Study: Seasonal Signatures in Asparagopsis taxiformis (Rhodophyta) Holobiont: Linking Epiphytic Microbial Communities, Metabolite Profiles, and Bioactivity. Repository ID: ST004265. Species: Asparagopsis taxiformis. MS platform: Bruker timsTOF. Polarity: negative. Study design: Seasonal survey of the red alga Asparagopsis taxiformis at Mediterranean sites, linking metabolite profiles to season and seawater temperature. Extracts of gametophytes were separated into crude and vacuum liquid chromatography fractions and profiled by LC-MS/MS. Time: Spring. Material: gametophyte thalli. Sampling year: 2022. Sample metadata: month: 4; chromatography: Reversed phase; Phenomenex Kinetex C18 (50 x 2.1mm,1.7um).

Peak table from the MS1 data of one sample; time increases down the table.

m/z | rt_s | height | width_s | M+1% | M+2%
226.831 | 390 | 1.5e3 | 10 | - | -
706.648 | 390 | 1.4e3 | 5 | - | -
596.735 | 390 | 1.3e3 | 8 | - | -
844.333 | 390 | 1.2e3 | 8 | - | -
257.155 | 392 | 5.4e3 | 8 | - | -
207.103 | 392 | 3.9e3 | 11 | - | -
271.228 | 392 | 3.1e3 | 19 | - | -
520.746 | 392 | 2.4e3 | 5 | - | -
594.709 | 392 | 1.7e3 | 13 | - | -
172.910 | 392 | 1.6e3 | 39 | - | -
656.658 | 393 | 3.1e3 | 7 | - | -
812.509 | 393 | 2.5e3 | 8 | - | -
639.210 | 393 | 2.4e3 | 7 | - | -
284.973 | 393 | 2.4e3 | 19 | - | -
459.944 | 393 | 2.0e3 | 11 | - | -
455.949 | 393 | 1.7e3 | 13 | - | -
814.508 | 394 | 6.3e3 | 7 | 42 | -
774.512 | 394 | 2.5e3 | 8 | - | -
412.749 | 394 | 1.8e3 | 19 | - | -
282.975 | 394 | 1.3e3 | 8 | - | -
816.878 | 394 | 1.2e3 | 8 | - | -
814.880 | 394 | 1.2e3 | 8 | - | -
138.940 | 396 | 4.3e3 | 11 | - | -
140.938 | 396 | 4.2e3 | 9 | - | -
457.946 | 396 | 3.1e3 | 17 | - | -
776.512 | 396 | 3.1e3 | 9 | - | -
778.509 | 396 | 2.6e3 | 11 | - | -
473.073 | 396 | 2.2e3 | 6 | - | -
600.717 | 396 | 1.5e3 | 11 | - | -
527.252 | 397 | 6.3e3 | 8 | - | -
185.191 | 397 | 5.8e3 | 6 | - | -
297.244 | 397 | 5.6e3 | 9 | - | -
590.036 | 397 | 5.3e3 | 19 | - | -
778.549 | 397 | 3.6e3 | 13 | - | -
543.159 | 397 | 3.2e3 | 8 | - | -
776.551 | 397 | 2.9e3 | 8 | - | -
780.547 | 397 | 2.9e3 | 11 | - | -
545.159 | 397 | 2.8e3 | 11 | - | -
499.210 | 397 | 2.5e3 | 10 | - | -
716.943 | 397 | 2.4e3 | 18 | - | -
496.688 | 397 | 2.1e3 | 8 | - | -
782.545 | 397 | 1.5e3 | 6 | - | -
324.754 | 397 | 1.5e3 | 30 | - | -
591.145 | 397 | 1.5e3 | 10 | - | -
692.607 | 397 | 1.2e3 | 42 | - | -
544.966 | 399 | 6.9e3 | 7 | - | -
265.108 | 399 | 4.9e3 | 8 | - | -
294.844 | 399 | 4.9e3 | 7 | - | -
538.618 | 399 | 4.9e3 | 7 | - | -
536.620 | 399 | 4.6e3 | 7 | - | -
501.212 | 399 | 3.4e3 | 8 | - | -
209.118 | 399 | 3.1e3 | 16 | - | -
810.849 | 399 | 3.1e3 | 16 | - | -
817.506 | 399 | 2.9e3 | 12 | - | -
513.078 | 399 | 2.9e3 | 7 | - | -
244.828 | 399 | 2.0e3 | 68 | - | -
223.098 | 399 | 1.6e3 | 46 | - | -
242.830 | 399 | 1.2e3 | 9 | - | -
804.488 | 401 | 6.6e3 | 30 | 38 | -
297.153 | 401 | 5.9e3 | 9 | - | -
485.218 | 401 | 5.1e3 | 7 | - | -
425.197 | 401 | 4.2e3 | 8 | - | -
269.078 | 401 | 3.9e3 | 11 | - | -
802.490 | 401 | 3.7e3 | 26 | 60 | -
179.010 | 401 | 3.4e3 | 11 | - | -
608.727 | 401 | 2.6e3 | 20 | - | -
441.192 | 401 | 2.6e3 | 7 | - | -
236.755 | 401 | 2.5e3 | 9 | - | -
730.923 | 401 | 2.3e3 | 25 | - | -
746.954 | 401 | 2.1e3 | 11 | - | -
149.097 | 401 | 1.9e3 | 23 | - | -
610.725 | 401 | 1.6e3 | 20 | - | -
214.051 | 402 | 3.2e3 | 7 | - | -
526.803 | 402 | 3.1e3 | 17 | - | -
812.847 | 402 | 2.8e3 | 18 | - | -
606.729 | 402 | 2.7e3 | 19 | - | -
350.234 | 402 | 2.2e3 | 7 | - | -
358.915 | 402 | 2.0e3 | 11 | - | -
604.731 | 402 | 1.6e3 | 27 | - | -
373.202 | 404 | 5.2e3 | 11 | - | -
339.196 | 404 | 4.6e3 | 9 | - | -
541.704 | 404 | 3.9e3 | 9 | - | -
476.229 | 404 | 2.6e3 | 9 | - | -
508.793 | 404 | 2.6e3 | 20 | - | -
255.160 | 404 | 2.6e3 | 7 | - | -
408.830 | 404 | 2.4e3 | 16 | - | -
211.171 | 404 | 2.4e3 | 7 | - | -
528.800 | 404 | 2.2e3 | 16 | - | -
467.205 | 404 | 2.1e3 | 13 | - | -
654.714 | 404 | 2.0e3 | 12 | - | -
573.135 | 404 | 2.0e3 | 7 | - | -
524.805 | 404 | 1.8e3 | 23 | - | -
507.197 | 404 | 1.8e3 | 11 | - | -
510.793 | 404 | 1.7e3 | 11 | - | -
354.919 | 404 | 1.4e3 | 9 | - | -
576.736 | 406 | 3.8e3 | 24 | - | -
356.917 | 406 | 3.0e3 | 14 | - | -
506.795 | 406 | 2.2e3 | 16 | - | -
838.426 | 406 | 2.1e3 | 9 | - | -
521.238 | 406 | 2.1e3 | 9 | - | -
469.221 | 406 | 2.0e3 | 7 | - | -
840.424 | 406 | 1.9e3 | 7 | - | -
736.652 | 406 | 1.4e3 | 12 | - | -
750.905 | 407 | 6.8e3 | 9 | - | -
291.199 | 407 | 5.7e3 | 13 | - | -
596.741 | 407 | 3.7e3 | 9 | - | -
458.809 | 407 | 2.6e3 | 43 | - | -
594.741 | 407 | 2.6e3 | 16 | - | -
456.812 | 407 | 2.5e3 | 44 | - | -
340.922 | 407 | 2.3e3 | 16 | - | -
382.896 | 407 | 2.2e3 | 9 | - | -
644.728 | 407 | 1.6e3 | 13 | - | -
684.950 | 407 | 1.5e3 | 9 | - | -
686.952 | 407 | 1.4e3 | 7 | - | -
806.437 | 409 | 5.9e3 | 6 | - | -
514.817 | 409 | 5.5e3 | 11 | - | -
516.815 | 409 | 5.4e3 | 11 | - | -
804.440 | 409 | 4.8e3 | 8 | - | -
484.784 | 409 | 4.1e3 | 13 | - | -
374.734 | 409 | 3.6e3 | 8 | - | -
396.740 | 409 | 3.3e3 | 8 | - | -
460.823 | 409 | 3.2e3 | 14 | - | -
598.738 | 409 | 2.6e3 | 14 | - | -
478.790 | 409 | 2.4e3 | 14 | - | -
350.870 | 409 | 2.4e3 | 11 | - | -
752.903 | 409 | 2.3e3 | 36 | - | -
323.150 | 409 | 2.3e3 | 16 | - | -
642.727 | 409 | 2.0e3 | 12 | - | -
543.060 | 409 | 2.0e3 | 14 | - | -
545.059 | 409 | 1.7e3 | 13 | - | -
144.965 | 409 | 1.7e3 | 92 | - | -
734.649 | 409 | 1.5e3 | 11 | - | -
602.665 | 411 | 6.9e3 | 13 | - | -
258.844 | 411 | 6.5e3 | 14 | - | -
512.719 | 411 | 6.2e3 | 9 | - | -
462.822 | 411 | 5.9e3 | 11 | - | -
586.757 | 411 | 5.6e3 | 11 | - | -
296.841 | 411 | 5.5e3 | 9 | - | -
512.703 | 411 | 5.5e3 | 9 | - | -
658.645 | 411 | 5.3e3 | 15 | - | -
284.977 | 411 | 4.8e3 | 9 | - | -
510.721 | 411 | 4.5e3 | 8 | - | -
516.697 | 411 | 4.4e3 | 8 | - | -
588.755 | 411 | 4.0e3 | 11 | - | -
286.975 | 411 | 3.7e3 | 11 | - | -
458.792 | 411 | 3.4e3 | 7 | - | -
376.768 | 411 | 3.0e3 | 9 | - | -
406.831 | 411 | 2.7e3 | 14 | - | -
704.565 | 411 | 2.6e3 | 8 | - | -
568.746 | 411 | 2.4e3 | 17 | - | -
589.731 | 411 | 2.3e3 | 10 | - | -
332.729 | 411 | 2.3e3 | 30 | - | -
466.818 | 411 | 2.2e3 | 11 | - | -
375.010 | 411 | 2.0e3 | 8 | - | -
660.612 | 411 | 1.9e3 | 11 | - | -
591.730 | 411 | 1.5e3 | 7 | - | -
594.610 | 411 | 1.5e3 | 8 | - | -
720.503 | 411 | 1.4e3 | 10 | - | -
500.803 | 413 | 6.6e3 | 13 | - | -
235.171 | 413 | 6.0e3 | 7 | - | -
620.642 | 413 | 5.8e3 | 11 | - | -
650.651 | 413 | 5.4e3 | 15 | - | -
622.640 | 413 | 5.3e3 | 8 | - | -
359.187 | 413 | 5.2e3 | 7 | - | -
479.228 | 413 | 5.0e3 | 9 | - | -
483.200 | 413 | 4.6e3 | 20 | - | -
594.963 | 413 | 4.6e3 | 9 | - | -
682.587 | 413 | 4.6e3 | 31 | - | -
141.017 | 413 | 4.3e3 | 30 | - | -
292.846 | 413 | 4.2e3 | 11 | - | -
584.759 | 413 | 4.0e3 | 11 | - | -
708.639 | 413 | 3.9e3 | 13 | - | -
568.707 | 413 | 3.7e3 | 11 | - | -
260.841 | 413 | 3.6e3 | 12 | - | -
902.406 | 413 | 3.4e3 | 8 | - | -
710.636 | 413 | 3.3e3 | 9 | - | -
624.639 | 413 | 3.2e3 | 8 | - | -
460.790 | 413 | 3.2e3 | 13 | - | -
540.718 | 413 | 3.1e3 | 8 | - | -
774.531 | 413 | 3.0e3 | 9 | - | -
374.769 | 413 | 2.9e3 | 12 | - | -
702.567 | 413 | 2.7e3 | 9 | - | -
618.644 | 413 | 2.7e3 | 9 | - | -
900.409 | 413 | 2.5e3 | 10 | - | -
118.927 | 413 | 2.4e3 | 114 | - | -
256.846 | 413 | 2.4e3 | 17 | - | -
402.747 | 413 | 2.4e3 | 7 | - | -
578.731 | 413 | 2.3e3 | 27 | - | -
538.717 | 413 | 2.2e3 | 7 | - | -
660.654 | 413 | 2.2e3 | 7 | - | -
158.939 | 413 | 2.1e3 | 59 | - | -
706.642 | 413 | 2.1e3 | 13 | - | -
776.529 | 413 | 2.1e3 | 9 | - | -
334.726 | 413 | 2.0e3 | 20 | - | -
482.673 | 413 | 2.0e3 | 7 | - | -
772.532 | 413 | 1.9e3 | 9 | - | -
644.671 | 413 | 1.7e3 | 11 | - | -
642.673 | 413 | 1.5e3 | 9 | - | -
127.001 | 413 | 1.4e3 | 10 | - | -
374.909 | 413 | 1.1e3 | 14 | - | -
676.593 | 415 | 4.5e3 | 30 | 62 | -
470.981 | 415 | 3.9e3 | 7 | - | -
619.221 | 415 | 3.9e3 | 6 | - | -
286.838 | 415 | 3.9e3 | 8 | - | -
544.792 | 415 | 3.4e3 | 8 | - | -
562.599 | 415 | 3.2e3 | 10 | - | -
564.598 | 415 | 3.1e3 | 8 | - | -
372.754 | 415 | 2.9e3 | 9 | - | -
374.753 | 415 | 2.9e3 | 8 | - | -
474.977 | 415 | 2.9e3 | 9 | - | -
570.707 | 415 | 2.8e3 | 10 | - | -
904.405 | 415 | 2.6e3 | 7 | - | -
433.260 | 415 | 2.5e3 | 7 | - | -
680.501 | 415 | 2.2e3 | 7 | - | -
400.748 | 415 | 2.0e3 | 9 | - | -
580.729 | 415 | 1.6e3 | 7 | - | -
675.597 | 415 | 1.2e3 | 13 | - | -
738.527 | 417 | 4.3e3 | 6 | - | -
470.710 | 417 | 4.1e3 | 10 | - | -
746.519 | 417 | 3.8e3 | 6 | - | -
468.712 | 417 | 3.2e3 | 10 | - | -
472.707 | 417 | 3.1e3 | 10 | - | -
504.261 | 417 | 2.5e3 | 11 | - | -
290.989 | 418 | 6.6e3 | 11 | - | -
540.580 | 418 | 6.1e3 | 8 | - | -
538.582 | 418 | 5.7e3 | 8 | - | -
257.140 | 418 | 4.8e3 | 12 | - | -
306.830 | 418 | 3.4e3 | 8 | - | -
536.584 | 418 | 3.4e3 | 14 | - | -
736.633 | 418 | 3.3e3 | 8 | - | -
542.578 | 418 | 3.0e3 | 10 | - | -
738.632 | 418 | 2.9e3 | 12 | - | -
690.972 | 418 | 2.5e3 | 17 | - | -
426.765 | 418 | 2.3e3 | 23 | - | -
380.715 | 418 | 1.9e3 | 8 | - | -
734.637 | 418 | 1.8e3 | 8 | - | -
740.628 | 418 | 1.8e3 | 10 | - | -
684.582 | 418 | 1.3e3 | 8 | - | -
247.134 | 420 | 5.5e3 | 6 | - | -
371.208 | 420 | 4.1e3 | 8 | - | -
304.832 | 420 | 3.1e3 | 8 | - | -
318.217 | 420 | 2.8e3 | 9 | - | -
580.705 | 420 | 2.1e3 | 6 | - | -
538.736 | 421 | 6.4e3 | 11 | - | -
546.727 | 421 | 6.3e3 | 6 | - | -
305.215 | 421 | 4.9e3 | 13 | - | -
344.935 | 421 | 4.8e3 | 14 | - | -
622.655 | 421 | 4.4e3 | 12 | - | -
624.656 | 421 | 4.0e3 | 14 | - | -
281.174 | 421 | 3.6e3 | 6 | - | -
380.881 | 421 | 3.5e3 | 8 | - | -
670.643 | 421 | 3.2e3 | 17 | 115 | -
556.020 | 421 | 3.1e3 | 6 | - | -
668.646 | 421 | 2.5e3 | 17 | - | -
626.654 | 421 | 2.4e3 | 14 | - | -
556.746 | 421 | 2.4e3 | 21 | - | -
672.642 | 421 | 2.3e3 | 20 | 174 | -
378.882 | 421 | 1.9e3 | 6 | - | -
668.943 | 421 | 1.8e3 | 21 | - | -
205.087 | 421 | 1.7e3 | 43 | - | -
558.744 | 421 | 1.7e3 | 15 | - | -
476.820 | 421 | 1.6e3 | 6 | - | -
397.124 | 423 | 6.5e3 | 6 | - | -
340.940 | 423 | 5.2e3 | 14 | - | -
287.223 | 423 | 4.3e3 | 42 | - | -
332.741 | 423 | 3.4e3 | 26 | - | -
580.744 | 423 | 3.3e3 | 6 | - | -
459.099 | 423 | 3.3e3 | 6 | - | -
525.070 | 423 | 2.8e3 | 6 | - | -
582.744 | 423 | 2.5e3 | 6 | - | -
274.182 | 423 | 2.5e3 | 8 | - | -
497.050 | 423 | 2.4e3 | 6 | - | -
208.908 | 423 | 2.3e3 | 16 | - | -
290.816 | 423 | 2.3e3 | 20 | - | -
644.742 | 423 | 2.1e3 | 11 | - | -
388.749 | 423 | 1.9e3 | 6 | - | -
602.735 | 423 | 1.6e3 | 19 | - | -
554.746 | 423 | 1.5e3 | 23 | - | -
454.815 | 423 | 1.5e3 | 14 | - | -
266.823 | 423 | 1.3e3 | 16 | - | -
297.244 | 424 | 5.2e3 | 13 | - | -
168.079 | 424 | 4.5e3 | 6 | - | -
330.743 | 424 | 2.9e3 | 49 | - | -
149.097 | 424 | 1.7e3 | 16 | - | -
514.803 | 424 | 1.5e3 | 6 | - | -
512.803 | 424 | 1.5e3 | 13 | - | -
177.092 | 426 | 3.8e3 | 59 | - | -
542.208 | 426 | 3.0e3 | 11 | - | -
178.844 | 426 | 3.0e3 | 6 | - | -
233.155 | 426 | 3.0e3 | 6 | - | -
614.732 | 426 | 3.0e3 | 8 | - | -
612.734 | 426 | 2.4e3 | 8 | - | -
287.029 | 426 | 2.0e3 | 22 | - | -
750.568 | 426 | 2.0e3 | 19 | - | -
249.113 | 426 | 2.0e3 | 11 | - | -
289.027 | 426 | 1.7e3 | 21 | - | -
808.833 | 426 | 1.5e3 | 13 | - | -
253.145 | 426 | 1.5e3 | 13 | - | -
810.833 | 426 | 1.5e3 | 19 | - | -
209.154 | 426 | 1.5e3 | 6 | - | -
477.213 | 426 | 1.5e3 | 11 | - | -
335.015 | 427 | 6.1e3 | 30 | - | -
525.149 | 427 | 4.7e3 | 7 | - | -
527.147 | 427 | 4.1e3 | 7 | - | -
467.106 | 427 | 3.9e3 | 10 | - | -
370.896 | 427 | 3.6e3 | 6 | - | -
195.139 | 427 | 3.4e3 | 8 | - | -
587.169 | 427 | 2.6e3 | 8 | - | -
585.170 | 427 | 2.5e3 | 8 | - | -
520.725 | 427 | 2.5e3 | 14 | - | -
752.567 | 427 | 2.4e3 | 19 | - | -
666.942 | 427 | 2.0e3 | 20 | - | -
355.193 | 427 | 1.8e3 | 7 | - | -
704.580 | 427 | 1.6e3 | 14 | - | -
334.739 | 427 | 1.2e3 | 10 | - | -
440.798 | 429 | 6.6e3 | 10 | - | -
736.910 | 429 | 5.1e3 | 17 | - | -
467.205 | 429 | 4.6e3 | 10 | - | -
842.840 | 429 | 4.5e3 | 15 | - | -
491.228 | 429 | 3.9e3 | 7 | - | -
814.854 | 429 | 3.8e3 | 15 | - | -
527.226 | 429 | 2.6e3 | 11 | - | -
367.041 | 429 | 2.5e3 | 11 | - | -
507.198 | 429 | 2.4e3 | 7 | - | -
642.729 | 429 | 2.3e3 | 10 | - | -
445.798 | 429 | 2.3e3 | 10 | - | -
573.135 | 429 | 2.3e3 | 7 | - | -
640.728 | 429 | 1.8e3 | 26 | - | -
618.625 | 429 | 1.6e3 | 10 | - | -
380.745 | 431 | 6.3e3 | 7 | - | -
378.747 | 431 | 5.9e3 | 8 | - | -
614.494 | 431 | 4.8e3 | 7 | - | -
558.035 | 431 | 4.8e3 | 8 | - | -
622.485 | 431 | 4.5e3 | 7 | - | -
560.034 | 431 | 2.9e3 | 7 | - | -
692.522 | 431 | 2.4e3 | 16 | - | -
376.749 | 431 | 2.4e3 | 7 | - | -
620.624 | 431 | 1.7e3 | 8 | - | -
632.626 | 431 | 1.4e3 | 7 | - | -
397.227 | 432 | 5.2e3 | 7 | - | -
541.220 | 432 | 2.8e3 | 11 | - | -
235.134 | 432 | 2.7e3 | 8 | - | -
636.636 | 432 | 2.0e3 | 25 | - | -
549.208 | 432 | 1.8e3 | 8 | - | -
758.891 | 432 | 1.7e3 | 14 | - | -
674.608 | 432 | 1.5e3 | 8 | - | -
594.581 | 432 | 1.2e3 | 11 | - | -
712.464 | 434 | 6.1e3 | 6 | - | -
427.212 | 434 | 5.6e3 | 9 | - | -
509.215 | 434 | 5.4e3 | 8 | - | -
590.631 | 434 | 4.9e3 | 8 | - | -
592.627 | 434 | 4.9e3 | 9 | - | -
451.212 | 434 | 4.8e3 | 6 | - | -
710.466 | 434 | 3.9e3 | 6 | - | -
714.462 | 434 | 3.8e3 | 7 | - | -
510.704 | 434 | 3.1e3 | 10 | - | -
588.633 | 434 | 2.5e3 | 6 | - | -
694.517 | 434 | 2.0e3 | 32 | - | -
696.515 | 434 | 1.8e3 | 8 | - | -
646.758 | 434 | 1.6e3 | 6 | - | -
642.526 | 436 | 4.0e3 | 20 | - | -
335.223 | 436 | 3.7e3 | 10 | - | -
441.252 | 436 | 2.9e3 | 6 | - | -
249.186 | 436 | 2.5e3 | 8 | - | -
292.814 | 436 | 2.4e3 | 48 | - | -
313.239 | 436 | 2.3e3 | 11 | - | -
383.244 | 436 | 2.3e3 | 11 | - | -
720.542 | 436 | 2.3e3 | 13 | - | -
576.614 | 436 | 2.1e3 | 16 | - | -
578.613 | 436 | 2.0e3 | 20 | - | -
186.926 | 436 | 1.6e3 | 17 | - | -
740.463 | 436 | 1.5e3 | 8 | - | -
716.545 | 437 | 6.4e3 | 12 | - | -
640.528 | 437 | 6.1e3 | 19 | - | -
560.697 | 437 | 6.0e3 | 17 | - | -
562.695 | 437 | 5.2e3 | 15 | - | -
714.547 | 437 | 4.5e3 | 14 | - | -
718.543 | 437 | 4.5e3 | 12 | - | -
558.699 | 437 | 4.0e3 | 19 | - | -
710.535 | 437 | 2.6e3 | 5 | - | -
596.579 | 437 | 1.6e3 | 14 | - | -
672.597 | 437 | 1.4e3 | 9 | - | -
654.586 | 437 | 1.3e3 | 5 | - | -
194.906 | 437 | 1.3e3 | 14 | - | -
562.599 | 437 | 1.2e3 | 11 | - | -
491.266 | 438 | 6.2e3 | 6 | - | -
299.259 | 438 | 4.1e3 | 10 | - | -
362.973 | 438 | 2.8e3 | 8 | - | -
170.885 | 438 | 1.7e3 | 10 | - | -
622.603 | 438 | 1.4e3 | 8 | - | -
414.683 | 438 | 1.3e3 | 14 | - | -
678.647 | 438 | 1.3e3 | 11 | - | -
688.608 | 438 | 1.2e3 | 11 | - | -
484.725 | 439 | 5.1e3 | 6 | - | -
482.727 | 439 | 3.3e3 | 6 | - | -
486.723 | 439 | 3.2e3 | 6 | - | -
618.609 | 439 | 2.5e3 | 14 | - | -
620.607 | 439 | 2.0e3 | 12 | - | -
172.883 | 439 | 1.9e3 | 9 | - | -
459.202 | 439 | 1.8e3 | 18 | - | -
